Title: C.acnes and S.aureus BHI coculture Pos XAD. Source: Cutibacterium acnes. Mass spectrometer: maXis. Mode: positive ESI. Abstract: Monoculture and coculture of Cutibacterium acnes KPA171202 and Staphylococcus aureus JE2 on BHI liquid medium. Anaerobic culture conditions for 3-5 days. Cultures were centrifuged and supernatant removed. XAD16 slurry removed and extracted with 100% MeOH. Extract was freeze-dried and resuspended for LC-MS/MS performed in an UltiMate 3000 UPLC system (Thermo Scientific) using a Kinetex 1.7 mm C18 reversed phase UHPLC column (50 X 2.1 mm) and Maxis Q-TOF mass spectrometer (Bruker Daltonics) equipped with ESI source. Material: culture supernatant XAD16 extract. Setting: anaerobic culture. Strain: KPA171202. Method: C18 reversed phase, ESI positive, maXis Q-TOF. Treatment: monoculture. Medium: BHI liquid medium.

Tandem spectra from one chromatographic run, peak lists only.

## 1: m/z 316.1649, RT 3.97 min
- 112.0873	3.2%
- 157.1084	2.6%
- 183.1235	6.8%
- 200.1494	10.7%
- 213.0866	11.4%
- 227.1139	6.0%
- 229.1536	11.2%
- 255.1080	8.0%
- 272.1345	100.0%
- 273.1371	12.6%

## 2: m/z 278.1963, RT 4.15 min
- 120.0804	9.5%
- 129.1019	72.5%
- 183.1481	12.8%
- 210.1594	18.2%
- 228.1695	29.4%
- 229.1539	100.0%
- 230.1574	14.0%
- 238.1546	6.5%
- 254.1487	11.4%
- 256.1652	27.4%

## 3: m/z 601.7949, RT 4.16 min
- 155.0812	8.4%
- 171.0764	18.3%
- 203.1020	84.5%
- 204.1036	8.5%
- 244.1299	13.7%
- 260.1238	18.8%
- 373.1711	100.0%
- 374.1744	19.6%
- 547.2642	9.8%
- 599.3322	30.9%

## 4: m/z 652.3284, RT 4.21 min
- 212.1391	21.2%
- 226.1179	26.0%
- 266.1241	28.3%
- 323.1705	25.4%
- 331.1606	38.4%
- 363.1782	28.0%
- 419.7191	32.4%
- 428.2131	100.0%
- 542.2632	21.1%
- 628.2937	21.7%

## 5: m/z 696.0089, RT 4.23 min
- 212.1387	20.0%
- 226.1177	20.4%
- 269.1061	23.2%
- 323.1705	26.1%
- 331.1605	41.4%
- 380.1709	19.7%
- 428.2131	100.0%
- 429.2144	24.8%
- 485.2398	24.7%
- 542.2641	16.7%

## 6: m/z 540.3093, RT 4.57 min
- 155.1175	9.4%
- 183.1125	8.7%
- 200.1386	69.6%
- 215.1384	100.0%
- 216.1416	13.0%
- 228.1339	13.9%
- 272.1600	10.6%
- 308.1966	12.5%
- 409.2432	9.9%
- 537.3023	11.8%

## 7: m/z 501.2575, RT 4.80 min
- 155.0807	16.9%
- 183.1483	17.8%
- 213.0864	23.0%
- 230.1125	100.0%
- 231.1148	10.8%
- 233.1281	12.8%
- 252.1329	11.0%
- 261.1214	11.8%
- 337.2220	24.5%
- 365.2156	13.9%

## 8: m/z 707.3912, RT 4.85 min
- 116.0703	20.2%
- 183.1480	22.5%
- 186.1226	69.2%
- 211.1430	46.5%
- 214.1184	30.4%
- 229.1539	36.8%
- 251.1496	41.3%
- 326.2071	58.6%
- 576.3501	100.0%
- 577.3524	33.3%

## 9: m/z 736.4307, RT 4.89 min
- 116.0704	3.0%
- 200.1392	4.7%
- 213.1226	100.0%
- 214.1255	11.8%
- 229.1545	3.9%
- 230.1129	11.5%
- 312.1906	2.6%
- 365.2169	3.4%
- 594.3237	3.6%
- 638.3525	4.1%

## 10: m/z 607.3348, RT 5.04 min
- 136.0752	7.1%
- 183.1481	8.1%
- 185.1639	10.7%
- 213.0865	11.7%
- 213.1589	12.4%
- 217.1326	6.4%
- 230.1127	100.0%
- 231.1160	11.1%
- 337.2226	22.1%
- 365.2170	17.5%

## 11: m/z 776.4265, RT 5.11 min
- 230.1131	18.7%
- 245.1130	100.0%
- 246.1150	12.1%
- 296.1947	9.0%
- 331.1621	9.5%
- 583.3237	25.2%
- 584.3280	9.2%
- 707.4100	11.7%
- 725.4181	27.4%
- 726.4246	10.4%

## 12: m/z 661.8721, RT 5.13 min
- 229.1539	7.1%
- 245.1127	100.0%
- 246.1150	12.3%
- 298.1758	7.1%
- 342.1797	6.4%
- 397.2437	13.4%
- 455.2641	7.5%
- 496.3129	15.1%
- 583.3227	18.8%
- 584.3256	6.4%

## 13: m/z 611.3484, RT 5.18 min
- 169.1327	7.5%
- 197.1281	16.8%
- 229.1531	8.2%
- 245.1128	100.0%
- 246.1159	11.6%
- 296.1962	20.7%
- 342.1810	13.4%
- 395.2644	9.0%
- 455.2647	14.6%
- 583.3231	19.5%

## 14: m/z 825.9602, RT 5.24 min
- 227.1023	26.6%
- 230.1132	15.8%
- 244.1281	18.9%
- 344.1804	100.0%
- 345.1832	20.4%
- 583.3224	33.6%
- 626.3515	18.3%
- 707.4079	24.6%
- 725.4180	55.7%
- 726.4208	21.7%

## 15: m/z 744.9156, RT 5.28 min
- 169.1329	42.2%
- 197.1276	11.4%
- 229.1537	100.0%
- 230.1572	12.8%
- 338.1337	34.2%
- 409.2072	37.9%
- 437.2023	67.6%
- 438.2055	15.5%
- 550.2864	19.5%
- 624.8774	12.5%

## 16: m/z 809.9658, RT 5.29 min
- 197.1281	1.6%
- 200.1381	2.8%
- 228.1329	2.0%
- 263.1383	14.2%
- 264.1416	2.2%
- 360.1905	100.0%
- 361.1938	22.9%
- 362.1956	2.9%
- 459.2587	4.5%
- 638.3499	3.5%

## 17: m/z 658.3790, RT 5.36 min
- 197.1277	6.1%
- 245.1127	100.0%
- 246.1165	11.8%
- 342.1805	18.3%
- 344.1824	6.1%
- 455.2643	17.5%
- 472.2930	9.9%
- 583.3235	35.2%
- 584.3262	11.6%
- 638.3477	6.1%

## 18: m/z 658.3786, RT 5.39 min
- 155.0809	11.8%
- 229.1537	100.0%
- 230.1570	11.8%
- 245.1128	48.9%
- 302.1499	10.9%
- 342.1795	9.5%
- 376.2219	9.6%
- 530.2963	40.0%
- 531.2996	11.5%
- 583.3243	16.6%

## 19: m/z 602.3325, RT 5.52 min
- 130.0648	4.7%
- 183.1476	3.6%
- 217.1323	16.8%
- 218.1359	2.6%
- 229.1535	100.0%
- 230.1564	13.4%
- 245.1269	9.1%
- 376.2211	5.6%
- 473.2784	6.2%
- 474.2784	1.9%

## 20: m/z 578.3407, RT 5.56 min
- 120.0798	19.2%
- 200.1386	100.0%
- 217.1327	21.0%
- 228.1333	21.3%
- 229.1536	23.9%
- 245.1280	17.2%
- 342.1773	16.9%
- 376.2218	20.6%
- 473.2745	58.3%
- 474.2796	21.7%

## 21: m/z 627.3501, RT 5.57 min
- 130.0646	100.0%
- 131.0677	9.0%
- 217.1354	10.5%
- 340.1320	10.3%
- 342.1802	9.9%
- 344.1808	14.9%
- 455.2628	9.7%
- 583.3232	24.7%
- 584.3250	8.3%
- 625.3760	9.2%

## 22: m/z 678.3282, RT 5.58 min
- 167.0808	7.0%
- 199.0704	20.7%
- 212.1019	19.1%
- 229.1539	100.0%
- 230.1558	13.4%
- 245.1127	19.8%
- 270.1075	11.3%
- 440.2493	24.7%
- 534.2186	23.8%
- 647.3023	12.7%

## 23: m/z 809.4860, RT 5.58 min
- 229.1542	5.6%
- 342.1804	5.4%
- 360.1907	4.3%
- 376.2210	6.4%
- 473.2745	100.0%
- 474.2778	28.9%
- 475.2803	4.3%
- 572.3431	5.1%
- 573.3457	3.5%
- 751.4348	4.5%

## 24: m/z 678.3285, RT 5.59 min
- 130.0647	11.0%
- 199.0710	20.8%
- 212.1022	18.0%
- 229.1537	100.0%
- 230.1563	10.7%
- 245.1127	72.5%
- 440.2491	22.1%
- 534.2191	25.0%
- 583.3218	10.9%
- 647.3046	14.0%

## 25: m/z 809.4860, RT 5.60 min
- 211.1436	3.5%
- 229.1547	4.5%
- 245.1130	4.1%
- 342.1811	6.9%
- 376.2215	7.2%
- 473.2746	100.0%
- 474.2773	28.6%
- 475.2788	4.7%
- 572.3446	5.1%
- 751.4341	4.2%

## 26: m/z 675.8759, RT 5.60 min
- 130.0649	14.1%
- 199.0709	12.3%
- 229.1539	59.5%
- 244.1281	100.0%
- 245.1124	93.6%
- 246.1170	12.5%
- 267.1332	19.4%
- 440.2482	12.3%
- 534.2189	14.1%
- 583.3237	14.9%

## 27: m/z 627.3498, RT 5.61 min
- 130.0646	100.0%
- 217.1362	15.5%
- 227.1016	10.2%
- 229.1539	17.8%
- 340.1315	11.5%
- 344.1783	21.2%
- 583.3269	17.9%
- 584.3263	10.0%
- 624.0314	11.6%
- 625.3734	13.0%

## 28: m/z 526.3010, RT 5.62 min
- 215.1392	25.3%
- 227.1532	20.8%
- 229.1535	100.0%
- 230.1558	15.0%
- 245.1100	15.9%
- 267.1325	21.7%
- 312.1693	26.4%
- 395.2284	29.0%
- 413.2190	19.5%
- 522.3050	13.5%

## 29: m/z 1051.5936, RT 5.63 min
- 229.1535	18.3%
- 245.1120	36.1%
- 342.1824	6.8%
- 344.1780	17.5%
- 360.1870	7.5%
- 455.2608	9.8%
- 583.3227	26.8%
- 584.3259	10.0%
- 827.4322	17.8%
- 1051.5947	100.0%

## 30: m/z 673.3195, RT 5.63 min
- 130.0638	6.7%
- 147.0762	16.8%
- 227.1021	10.1%
- 229.1522	9.4%
- 244.1286	100.0%
- 245.1150	17.6%
- 245.1264	16.9%
- 267.1342	27.1%
- 296.1955	6.8%
- 341.1778	9.2%

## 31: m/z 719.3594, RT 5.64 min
- 211.1439	29.1%
- 215.1391	27.9%
- 229.1537	56.1%
- 230.1137	31.1%
- 263.1382	44.2%
- 323.1706	38.4%
- 331.1595	38.1%
- 360.1895	30.2%
- 428.2131	100.0%
- 689.3329	44.5%

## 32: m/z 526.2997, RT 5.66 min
- 197.1651	27.8%
- 215.1389	50.9%
- 227.1522	39.0%
- 229.1528	39.9%
- 245.1145	100.0%
- 312.1699	34.5%
- 342.1806	29.2%
- 395.2271	37.6%
- 413.2191	19.4%
- 427.2695	18.3%

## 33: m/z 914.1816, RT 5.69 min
- 130.0641	24.9%
- 215.1385	21.5%
- 229.1527	26.8%
- 245.1146	80.6%
- 344.1805	100.0%
- 345.1841	21.4%
- 383.2279	90.6%
- 583.3232	43.2%
- 627.3483	31.0%
- 653.3586	21.9%

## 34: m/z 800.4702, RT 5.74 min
- 245.1251	3.8%
- 279.1680	3.1%
- 342.1795	3.1%
- 376.2198	7.5%
- 459.1865	5.5%
- 473.2745	100.0%
- 474.2782	26.4%
- 475.2797	5.1%
- 671.4117	4.5%
- 798.3292	33.5%

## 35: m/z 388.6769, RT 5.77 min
- 136.0751	63.9%
- 185.0930	8.0%
- 197.1277	100.0%
- 198.1317	10.1%
- 203.1018	92.3%
- 225.1228	42.5%
- 226.1244	8.3%
- 229.0995	10.5%
- 340.1486	56.4%
- 341.1514	8.0%

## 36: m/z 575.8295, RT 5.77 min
- 197.1632	79.4%
- 199.1068	58.0%
- 225.1605	35.7%
- 227.1022	85.4%
- 229.1200	33.3%
- 229.1523	96.1%
- 245.1260	32.1%
- 342.1794	51.5%
- 344.1805	100.0%
- 455.2656	55.8%

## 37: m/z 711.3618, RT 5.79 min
- 229.1539	14.3%
- 323.1697	21.1%
- 331.1600	23.2%
- 391.2313	10.5%
- 428.2134	100.0%
- 429.2159	23.6%
- 526.2684	9.7%
- 599.3175	13.0%
- 673.3381	21.5%
- 698.3881	17.9%

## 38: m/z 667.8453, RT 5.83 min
- 147.0760	5.3%
- 244.1282	55.6%
- 245.1287	9.8%
- 278.1479	9.4%
- 296.1597	6.8%
- 341.1808	100.0%
- 342.1832	19.4%
- 391.2325	5.7%
- 526.2687	6.7%
- 599.3156	10.0%

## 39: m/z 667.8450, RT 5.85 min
- 147.0765	5.9%
- 244.1280	49.1%
- 245.1285	10.6%
- 278.1490	7.1%
- 296.1584	8.2%
- 341.1815	100.0%
- 342.1832	16.1%
- 526.2678	7.2%
- 599.3160	9.4%
- 665.3260	6.9%

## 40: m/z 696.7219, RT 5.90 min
- 201.1228	12.8%
- 229.1535	11.0%
- 245.1119	100.0%
- 246.1150	17.9%
- 342.1787	12.5%
- 455.2641	11.5%
- 473.2743	48.9%
- 474.2764	15.0%
- 583.3224	26.8%
- 584.3249	12.4%

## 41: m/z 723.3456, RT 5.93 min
- 212.1035	20.7%
- 229.1537	100.0%
- 230.1566	12.6%
- 289.1026	17.0%
- 360.1374	14.9%
- 379.1965	14.0%
- 439.2909	33.3%
- 440.2487	38.2%
- 440.2902	13.5%
- 534.2196	18.9%

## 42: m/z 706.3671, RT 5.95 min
- 230.1125	100.0%
- 231.1156	12.4%
- 312.1557	11.7%
- 337.2216	23.8%
- 365.2162	25.2%
- 383.2275	27.1%
- 411.2228	39.1%
- 574.2863	10.9%
- 594.3219	18.2%
- 609.3376	18.4%

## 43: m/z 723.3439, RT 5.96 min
- 212.1023	22.0%
- 229.1541	100.0%
- 230.1570	15.1%
- 289.1035	19.7%
- 360.1404	14.6%
- 439.2896	18.5%
- 440.2485	27.3%
- 441.2505	8.8%
- 534.2196	20.2%
- 535.2168	7.7%

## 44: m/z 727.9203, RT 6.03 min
- 169.1324	19.4%
- 229.1543	20.9%
- 244.1287	100.0%
- 245.1246	16.0%
- 338.1310	10.7%
- 344.1801	9.4%
- 409.2096	9.8%
- 437.2042	26.0%
- 440.2513	10.3%
- 607.3065	11.4%

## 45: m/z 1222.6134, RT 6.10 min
- 229.1558	9.1%
- 245.1140	7.7%
- 383.2298	24.3%
- 384.2277	12.0%
- 440.2475	9.5%
- 583.3156	5.3%
- 627.3516	16.6%
- 628.3552	15.6%
- 827.4272	5.7%
- 1222.6183	100.0%

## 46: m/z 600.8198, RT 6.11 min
- 211.1427	27.5%
- 217.1336	19.6%
- 229.1535	81.7%
- 245.1324	27.9%
- 275.1138	21.1%
- 286.1749	28.7%
- 360.1880	24.2%
- 383.2265	100.0%
- 384.2325	22.8%
- 411.2237	32.7%

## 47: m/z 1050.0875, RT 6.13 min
- 245.1127	100.0%
- 274.0930	13.6%
- 373.1691	16.1%
- 455.2652	13.4%
- 583.3254	57.6%
- 584.3251	26.0%
- 807.4769	34.6%
- 808.4774	15.1%
- 827.4297	82.7%
- 828.4297	39.3%

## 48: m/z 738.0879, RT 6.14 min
- 226.1536	56.3%
- 227.1022	41.3%
- 229.1538	29.6%
- 245.1152	23.6%
- 254.1490	32.7%
- 344.1808	100.0%
- 345.1812	23.8%
- 440.2495	24.9%
- 583.3232	43.4%
- 584.3272	26.0%

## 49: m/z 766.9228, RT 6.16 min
- 227.1022	22.0%
- 344.1802	100.0%
- 381.2116	28.6%
- 409.2064	81.2%
- 410.2109	19.9%
- 508.2754	83.1%
- 509.2783	25.7%
- 583.3230	66.7%
- 584.3261	20.9%
- 607.3464	31.9%

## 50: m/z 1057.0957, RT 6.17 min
- 245.1125	100.0%
- 246.1146	12.4%
- 373.1706	10.5%
- 583.3228	30.4%
- 584.3280	12.7%
- 827.4307	33.1%
- 828.4316	17.3%
- 829.4363	6.4%
- 891.4931	4.7%
- 1032.6041	4.6%

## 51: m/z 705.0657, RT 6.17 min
- 226.1541	25.0%
- 229.1520	12.7%
- 244.1276	26.8%
- 245.1128	100.0%
- 246.1157	15.8%
- 254.1490	21.3%
- 342.1798	11.6%
- 455.2629	15.0%
- 583.3216	31.1%
- 638.3525	11.6%

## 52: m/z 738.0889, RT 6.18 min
- 226.1533	52.0%
- 227.1023	53.4%
- 229.1524	44.4%
- 254.1501	30.7%
- 342.1791	22.4%
- 344.1794	100.0%
- 345.1829	20.0%
- 455.2643	24.4%
- 583.3251	67.1%
- 584.3334	19.1%

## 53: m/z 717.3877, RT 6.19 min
- 245.1122	100.0%
- 246.1151	11.5%
- 381.2124	17.0%
- 409.2063	41.2%
- 455.2626	12.8%
- 508.2763	45.3%
- 509.2784	12.8%
- 583.3236	42.6%
- 584.3248	13.8%
- 607.3444	14.7%

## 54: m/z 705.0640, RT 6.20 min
- 226.1540	27.4%
- 229.1544	13.1%
- 244.1278	31.8%
- 245.1119	100.0%
- 254.1475	13.1%
- 340.1518	11.4%
- 342.1793	11.1%
- 411.1869	17.0%
- 455.2618	10.1%
- 583.3224	23.3%

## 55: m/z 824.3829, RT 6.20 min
- 212.1035	19.3%
- 229.1536	100.0%
- 376.1478	13.1%
- 440.2486	53.5%
- 473.1649	14.0%
- 491.1743	55.6%
- 492.1801	16.3%
- 534.2195	21.7%
- 562.2142	32.8%
- 647.3025	17.6%

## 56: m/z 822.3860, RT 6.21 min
- 212.1027	20.3%
- 229.1543	100.0%
- 440.2492	64.9%
- 441.2513	13.9%
- 473.1680	20.3%
- 491.1752	61.9%
- 492.1799	14.2%
- 534.2202	24.2%
- 562.2146	46.0%
- 647.3041	20.5%

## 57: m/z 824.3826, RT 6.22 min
- 212.1026	17.8%
- 229.1534	100.0%
- 440.2480	51.2%
- 441.2512	15.6%
- 473.1660	20.3%
- 491.1776	55.7%
- 492.1828	14.4%
- 534.2178	21.3%
- 562.2136	39.5%
- 647.3040	14.4%

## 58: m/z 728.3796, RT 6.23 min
- 169.1306	19.3%
- 229.1551	68.0%
- 230.1138	21.4%
- 244.1260	18.3%
- 245.1122	100.0%
- 381.2133	20.4%
- 409.2069	47.0%
- 440.2504	17.2%
- 508.2740	37.4%
- 583.3206	26.4%

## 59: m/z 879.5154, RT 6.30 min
- 215.1400	10.7%
- 229.1549	13.1%
- 230.1105	10.8%
- 245.1122	21.3%
- 342.1772	8.4%
- 344.1808	17.6%
- 452.1789	13.5%
- 473.2757	100.0%
- 474.2783	19.3%
- 583.3224	8.4%

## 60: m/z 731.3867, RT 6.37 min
- 229.1548	26.4%
- 245.1121	100.0%
- 246.1155	16.8%
- 342.1816	12.1%
- 409.2090	16.8%
- 437.2039	30.1%
- 536.2680	30.0%
- 537.2761	12.7%
- 583.3223	42.1%
- 584.3242	16.2%

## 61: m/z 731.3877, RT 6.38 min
- 229.1531	29.0%
- 245.1124	100.0%
- 263.1383	15.0%
- 338.1357	15.9%
- 344.1757	15.2%
- 437.2034	33.6%
- 536.2706	37.7%
- 583.3230	47.7%
- 584.3276	16.8%
- 635.3361	14.7%

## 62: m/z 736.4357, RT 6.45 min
- 133.0851	1.6%
- 183.1464	1.1%
- 212.1012	1.2%
- 229.1513	3.1%
- 230.1129	2.6%
- 244.1289	4.2%
- 307.1264	11.6%
- 406.1946	100.0%
- 407.1972	21.7%
- 408.2004	2.2%

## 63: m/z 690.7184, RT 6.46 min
- 133.0837	12.9%
- 215.1388	15.6%
- 229.1548	38.3%
- 230.1125	12.3%
- 245.1131	100.0%
- 342.1779	16.7%
- 440.2525	11.7%
- 455.2654	14.3%
- 472.2887	10.8%
- 583.3267	25.4%

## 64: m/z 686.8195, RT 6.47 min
- 120.0800	14.2%
- 183.1485	18.5%
- 212.1024	21.3%
- 215.1369	21.1%
- 229.1544	100.0%
- 245.1129	52.5%
- 353.2301	15.6%
- 440.2513	26.7%
- 534.2222	18.2%
- 583.3163	17.6%

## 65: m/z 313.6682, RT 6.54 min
- 116.0706	15.4%
- 178.0609	8.6%
- 188.0437	2.9%
- 205.0706	4.7%
- 206.0541	18.9%
- 207.0607	5.2%
- 273.1339	100.0%
- 274.1364	18.4%
- 301.1310	8.9%
- 302.1344	3.8%

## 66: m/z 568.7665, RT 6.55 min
- 133.0856	51.0%
- 155.0789	30.0%
- 186.1218	97.1%
- 201.1225	46.2%
- 214.1156	39.9%
- 229.1540	27.3%
- 284.1209	100.0%
- 312.1537	35.8%
- 369.2159	28.4%
- 397.2033	35.7%

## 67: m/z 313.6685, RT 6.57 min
- 116.0700	10.8%
- 178.0621	11.5%
- 183.1507	3.4%
- 206.0563	32.7%
- 207.0564	7.4%
- 217.0722	3.3%
- 273.1335	100.0%
- 274.1346	18.8%
- 275.1369	3.9%
- 301.1299	13.3%

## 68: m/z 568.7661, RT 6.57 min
- 133.0867	24.8%
- 169.0959	16.7%
- 186.1235	100.0%
- 201.1242	29.1%
- 214.1174	19.5%
- 229.1525	21.9%
- 279.1321	31.9%
- 284.1230	60.8%
- 312.1548	16.4%
- 397.2054	35.4%

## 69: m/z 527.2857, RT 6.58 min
- 120.0820	12.8%
- 133.0854	13.1%
- 217.1343	16.8%
- 229.1544	33.7%
- 245.1122	100.0%
- 273.1322	15.0%
- 297.1372	13.4%
- 342.1809	19.7%
- 455.2575	22.7%
- 472.2880	14.7%

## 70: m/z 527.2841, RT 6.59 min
- 120.0817	32.9%
- 133.0869	23.3%
- 159.0901	19.8%
- 177.1099	20.5%
- 217.1309	24.8%
- 229.1515	41.5%
- 245.1141	100.0%
- 273.1321	21.1%
- 342.1805	42.9%
- 455.2586	37.2%

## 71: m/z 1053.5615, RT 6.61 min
- 230.1136	26.0%
- 245.1143	74.5%
- 274.0905	21.1%
- 314.1821	23.4%
- 342.1801	27.3%
- 455.2697	24.8%
- 583.3224	100.0%
- 584.3287	29.3%
- 827.4299	38.9%
- 828.4364	27.4%

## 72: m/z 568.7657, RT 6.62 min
- 133.0860	15.3%
- 169.0969	17.8%
- 186.1230	100.0%
- 201.1214	32.6%
- 214.1202	15.9%
- 266.1506	11.4%
- 284.1223	56.1%
- 312.1527	27.9%
- 369.2133	20.7%
- 397.2079	33.2%

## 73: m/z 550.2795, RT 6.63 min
- 155.0814	18.0%
- 183.1487	23.4%
- 213.0867	16.3%
- 229.1531	10.9%
- 230.1133	100.0%
- 231.1151	14.1%
- 252.1317	20.6%
- 337.2219	47.1%
- 359.1597	33.9%
- 365.2180	24.1%

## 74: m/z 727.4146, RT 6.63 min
- 183.1480	13.7%
- 211.1448	11.2%
- 229.1536	100.0%
- 230.1572	12.5%
- 245.1141	8.9%
- 261.1340	76.3%
- 262.1353	14.5%
- 289.1293	55.6%
- 386.1813	18.6%
- 439.2917	12.7%

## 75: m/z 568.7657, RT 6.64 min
- 169.0943	22.8%
- 186.1238	100.0%
- 187.1278	13.6%
- 201.1225	37.1%
- 214.1178	22.0%
- 284.1234	79.8%
- 285.1254	14.7%
- 312.1547	25.4%
- 369.2137	19.3%
- 397.2050	40.0%

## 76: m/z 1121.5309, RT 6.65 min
- 230.1156	4.9%
- 245.1125	5.3%
- 337.2233	7.3%
- 365.2182	8.0%
- 583.3165	5.2%
- 594.3243	10.8%
- 595.3243	10.8%
- 1104.5110	9.8%
- 1105.5074	6.4%
- 1121.5277	100.0%

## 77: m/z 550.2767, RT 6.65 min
- 155.0838	13.4%
- 183.1480	32.3%
- 213.0870	19.4%
- 229.1514	18.0%
- 230.1115	100.0%
- 231.1214	13.4%
- 252.1335	26.1%
- 337.2213	46.3%
- 359.1591	32.2%
- 365.2153	23.4%

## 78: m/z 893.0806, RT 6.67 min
- 167.0328	11.5%
- 186.0740	16.8%
- 204.0855	35.4%
- 230.1126	56.1%
- 274.0900	100.0%
- 275.0942	15.4%
- 292.1006	32.5%
- 344.1799	14.1%
- 360.1896	12.8%
- 495.1779	12.6%

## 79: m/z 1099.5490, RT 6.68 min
- 229.1544	33.3%
- 230.1135	39.4%
- 245.1138	32.1%
- 337.2211	55.4%
- 344.1780	33.5%
- 359.1590	18.7%
- 365.2170	100.0%
- 366.2155	17.4%
- 594.3325	80.1%
- 595.3293	56.3%

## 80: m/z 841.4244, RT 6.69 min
- 229.1536	100.0%
- 230.1559	18.0%
- 245.1214	16.6%
- 341.1591	86.1%
- 342.1631	17.3%
- 431.1739	24.7%
- 466.2107	88.4%
- 467.2078	20.7%
- 613.2775	35.6%
- 841.4289	17.5%

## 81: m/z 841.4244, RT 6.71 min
- 217.1315	19.1%
- 229.1541	96.9%
- 284.1018	28.4%
- 341.1602	92.1%
- 342.1565	19.7%
- 431.1705	26.5%
- 466.2062	100.0%
- 467.2054	24.9%
- 613.2753	33.7%
- 841.4184	18.4%

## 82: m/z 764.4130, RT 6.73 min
- 133.0850	35.0%
- 227.0984	30.6%
- 229.1539	79.3%
- 230.1141	55.0%
- 245.1147	26.7%
- 302.1870	30.0%
- 326.2083	35.9%
- 344.1818	100.0%
- 440.2473	29.3%
- 583.3253	38.0%

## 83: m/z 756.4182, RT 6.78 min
- 176.0349	19.7%
- 201.1234	12.6%
- 227.1035	11.4%
- 229.1156	10.9%
- 247.0737	21.7%
- 264.1006	10.8%
- 267.1320	25.7%
- 344.1813	100.0%
- 345.1833	19.4%
- 490.1602	19.0%

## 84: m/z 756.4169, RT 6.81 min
- 176.0369	12.8%
- 201.1221	6.6%
- 227.1021	23.2%
- 229.1175	7.4%
- 247.0738	9.1%
- 267.1325	22.3%
- 344.1802	100.0%
- 345.1826	18.2%
- 414.1999	7.9%
- 490.1584	12.9%

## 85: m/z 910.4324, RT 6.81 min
- 229.1524	4.7%
- 230.1111	2.1%
- 244.1305	2.7%
- 245.1102	2.4%
- 383.2286	4.0%
- 384.2292	2.3%
- 797.3475	10.6%
- 798.3511	5.6%
- 799.3517	1.7%
- 910.4319	100.0%

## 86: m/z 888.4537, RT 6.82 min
- 155.0814	5.8%
- 229.1533	60.4%
- 230.1563	7.8%
- 274.0891	5.5%
- 286.1758	16.6%
- 359.1593	25.0%
- 360.1608	5.2%
- 365.2180	4.7%
- 383.2280	100.0%
- 384.2315	20.9%

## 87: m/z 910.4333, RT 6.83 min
- 215.1373	2.2%
- 229.1529	5.4%
- 230.1149	2.2%
- 244.1286	2.1%
- 245.1117	2.7%
- 383.2302	3.8%
- 405.2097	2.9%
- 797.3497	9.2%
- 798.3550	4.0%
- 910.4337	100.0%

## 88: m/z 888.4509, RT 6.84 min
- 155.0811	7.7%
- 229.1542	56.3%
- 230.1574	6.8%
- 274.0900	7.2%
- 286.1747	23.5%
- 344.1802	6.7%
- 359.1588	30.6%
- 383.2271	100.0%
- 384.2300	19.9%
- 506.2251	6.0%

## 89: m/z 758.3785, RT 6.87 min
- 176.0372	22.5%
- 199.1070	24.3%
- 201.1230	22.1%
- 227.1016	53.0%
- 229.1177	16.2%
- 247.0735	19.9%
- 267.1324	40.5%
- 344.1801	100.0%
- 345.1817	19.2%
- 414.1986	13.3%

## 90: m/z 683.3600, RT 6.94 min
- 133.0604	4.4%
- 213.0860	9.4%
- 229.1550	3.9%
- 230.1130	100.0%
- 231.1162	12.2%
- 244.1291	4.8%
- 327.1888	5.3%
- 329.1832	2.4%
- 355.1862	10.2%
- 622.0280	2.9%

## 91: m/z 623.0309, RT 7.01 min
- 229.1530	13.6%
- 273.1346	15.3%
- 393.9705	21.8%
- 455.9873	21.4%
- 475.9919	28.4%
- 477.9901	37.1%
- 540.0046	100.0%
- 541.0064	13.7%
- 558.0178	29.8%
- 623.0333	94.9%

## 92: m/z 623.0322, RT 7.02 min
- 229.1525	10.0%
- 393.9681	17.1%
- 413.9745	13.3%
- 415.9727	11.8%
- 455.9859	16.8%
- 475.9905	17.7%
- 477.9887	30.3%
- 540.0056	84.9%
- 558.0155	27.2%
- 623.0322	100.0%

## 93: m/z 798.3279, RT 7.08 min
- 229.1534	6.0%
- 245.1131	8.0%
- 360.1989	6.1%
- 372.1541	5.9%
- 433.1674	4.5%
- 441.1691	5.9%
- 459.1833	57.5%
- 460.1874	11.0%
- 574.2076	10.2%
- 798.3313	100.0%

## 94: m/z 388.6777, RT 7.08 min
- 119.0488	9.9%
- 136.0742	43.7%
- 137.0791	9.4%
- 159.0736	9.6%
- 185.0923	8.5%
- 187.0690	9.9%
- 197.1265	63.4%
- 198.1317	9.6%
- 203.1021	100.0%
- 225.1221	18.0%

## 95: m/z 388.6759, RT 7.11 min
- 136.0763	37.6%
- 159.0762	33.2%
- 160.0788	12.8%
- 187.0672	11.5%
- 188.0665	12.8%
- 197.1272	64.1%
- 198.1287	9.5%
- 203.1021	100.0%
- 204.1034	9.9%
- 225.1218	18.0%

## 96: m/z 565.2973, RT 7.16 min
- 193.0955	79.1%
- 194.1008	11.5%
- 213.0859	12.9%
- 221.0912	34.6%
- 226.1176	44.9%
- 230.1123	100.0%
- 231.1158	11.7%
- 339.2025	14.7%
- 446.2014	15.1%
- 468.2437	27.1%

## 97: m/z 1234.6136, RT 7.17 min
- 204.0840	6.3%
- 244.1251	6.6%
- 247.0869	12.2%
- 344.1769	6.3%
- 365.2093	7.8%
- 386.1306	6.1%
- 440.2443	8.0%
- 594.3258	18.0%
- 595.3276	8.6%
- 1234.6149	100.0%

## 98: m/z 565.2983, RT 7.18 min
- 193.0965	78.4%
- 213.0877	15.7%
- 221.0910	50.7%
- 226.1187	38.8%
- 230.1132	100.0%
- 231.1158	16.3%
- 339.2006	10.1%
- 446.2032	16.4%
- 468.2450	25.6%
- 559.2889	7.8%

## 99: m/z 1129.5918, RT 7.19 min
- 221.0903	22.6%
- 226.1170	20.1%
- 245.1129	21.1%
- 446.1996	45.5%
- 559.2868	42.4%
- 688.3343	100.0%
- 689.3340	26.7%
- 801.4117	66.6%
- 802.4133	24.0%
- 900.4850	50.1%

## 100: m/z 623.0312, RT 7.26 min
- 331.9543	10.2%
- 393.9690	24.5%
- 413.9776	16.1%
- 415.9705	18.9%
- 455.9835	23.2%
- 475.9914	22.6%
- 477.9891	38.4%
- 540.0052	100.0%
- 558.0181	31.2%
- 623.0300	91.0%

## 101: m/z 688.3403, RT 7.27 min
- 133.0883	26.8%
- 183.1481	50.0%
- 211.1420	30.0%
- 216.0914	10.9%
- 229.1561	37.5%
- 230.1157	15.5%
- 244.1280	14.3%
- 268.0745	15.4%
- 335.1476	100.0%
- 363.1415	51.4%

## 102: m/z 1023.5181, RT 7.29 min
- 229.1494	4.1%
- 244.1303	3.4%
- 245.1127	5.5%
- 344.1734	2.8%
- 383.2299	4.5%
- 405.2139	3.5%
- 583.3271	4.1%
- 638.3508	2.5%
- 827.4269	3.9%
- 1023.5193	100.0%

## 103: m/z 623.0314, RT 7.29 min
- 331.9540	11.2%
- 393.9714	16.7%
- 413.9766	13.2%
- 455.9858	21.6%
- 475.9925	19.2%
- 477.9889	34.2%
- 540.0062	98.5%
- 541.0073	13.6%
- 558.0175	33.6%
- 623.0338	100.0%

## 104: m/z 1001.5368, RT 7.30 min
- 229.1535	32.6%
- 230.1583	5.9%
- 245.1242	8.6%
- 286.1746	9.9%
- 383.2269	100.0%
- 384.2278	18.8%
- 399.2003	9.5%
- 472.2439	11.9%
- 627.3463	12.7%
- 628.3497	4.7%

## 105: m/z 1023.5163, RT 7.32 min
- 183.1486	4.6%
- 229.1588	10.7%
- 245.1154	12.3%
- 274.0945	4.6%
- 326.2024	5.0%
- 383.2265	5.2%
- 583.3237	7.5%
- 584.3246	4.3%
- 910.4385	10.4%
- 1023.5184	100.0%

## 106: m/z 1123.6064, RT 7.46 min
- 295.1647	63.3%
- 344.1812	86.0%
- 392.2170	58.6%
- 472.2396	40.1%
- 539.2849	98.4%
- 540.2891	41.4%
- 583.3223	55.0%
- 652.3707	100.0%
- 653.3735	41.7%
- 780.4330	35.2%

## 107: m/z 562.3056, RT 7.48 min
- 199.1066	54.0%
- 217.1321	47.1%
- 227.1001	65.4%
- 229.1170	37.4%
- 229.1527	37.3%
- 245.1293	70.2%
- 295.1642	100.0%
- 344.1809	80.0%
- 358.2115	40.6%
- 455.2596	30.9%

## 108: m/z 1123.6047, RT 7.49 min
- 295.1636	57.5%
- 344.1807	79.1%
- 392.2178	56.7%
- 472.2391	39.5%
- 511.2926	34.8%
- 539.2859	100.0%
- 540.2845	39.8%
- 583.3245	54.7%
- 652.3708	98.4%
- 653.3718	38.6%

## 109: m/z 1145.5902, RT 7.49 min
- 229.1565	3.4%
- 244.1371	3.2%
- 245.1109	6.8%
- 344.1779	4.2%
- 345.1854	3.1%
- 383.2229	2.5%
- 472.2368	3.1%
- 583.3240	5.2%
- 827.4163	3.8%
- 1145.5887	100.0%

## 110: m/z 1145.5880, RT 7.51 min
- 230.1125	6.7%
- 245.1053	3.7%
- 344.1987	3.3%
- 357.1293	3.8%
- 376.1843	4.8%
- 392.2237	3.6%
- 575.2872	3.9%
- 583.3226	7.1%
- 1046.5553	5.2%
- 1145.5863	100.0%

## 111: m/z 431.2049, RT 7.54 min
- 103.0515	2.7%
- 105.0720	6.5%
- 107.0867	4.6%
- 119.0864	16.4%
- 123.0800	2.6%
- 129.0543	2.7%
- 133.0647	100.0%
- 134.0663	9.2%
- 135.0816	11.8%
- 151.0744	4.2%

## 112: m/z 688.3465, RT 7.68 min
- 183.1483	66.6%
- 211.1437	63.8%
- 212.1488	23.2%
- 229.1532	23.8%
- 268.0676	49.0%
- 335.1493	100.0%
- 336.1512	18.8%
- 363.1457	71.5%
- 364.1501	19.0%
- 460.2001	17.0%

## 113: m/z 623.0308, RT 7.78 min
- 393.9685	15.7%
- 413.9768	10.9%
- 415.9699	13.5%
- 455.9821	14.7%
- 475.9925	18.9%
- 477.9893	38.1%
- 540.0066	92.3%
- 541.0063	10.7%
- 558.0156	27.2%
- 623.0311	100.0%

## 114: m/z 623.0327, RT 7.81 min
- 393.9699	22.4%
- 413.9753	17.3%
- 415.9733	17.3%
- 455.9872	22.7%
- 475.9950	30.1%
- 477.9894	51.4%
- 540.0046	100.0%
- 541.0063	14.7%
- 558.0155	34.6%
- 623.0334	99.0%

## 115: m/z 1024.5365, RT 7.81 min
- 245.1107	77.2%
- 295.1640	94.1%
- 373.1673	30.9%
- 392.2144	94.7%
- 511.2969	39.3%
- 539.2871	100.0%
- 540.2950	43.6%
- 583.3204	48.1%
- 652.3723	60.7%
- 653.3754	32.1%

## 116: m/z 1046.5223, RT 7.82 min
- 229.1573	7.4%
- 244.1296	6.5%
- 245.1094	8.8%
- 274.0923	9.8%
- 326.2015	7.2%
- 344.1808	7.7%
- 530.2491	7.1%
- 583.3232	10.8%
- 827.4111	4.6%
- 1046.5168	100.0%

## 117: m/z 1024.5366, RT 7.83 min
- 245.1120	74.4%
- 295.1641	84.1%
- 355.1594	26.9%
- 373.1728	32.8%
- 392.2179	80.2%
- 511.2930	41.9%
- 539.2876	100.0%
- 583.3232	48.9%
- 652.3673	57.0%
- 653.3656	34.4%

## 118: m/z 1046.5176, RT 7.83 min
- 148.0574	3.8%
- 227.1012	4.8%
- 229.1514	9.8%
- 245.1104	9.0%
- 274.0917	9.7%
- 292.1060	3.7%
- 326.2112	5.1%
- 344.1773	10.1%
- 918.5103	3.5%
- 1046.5170	100.0%
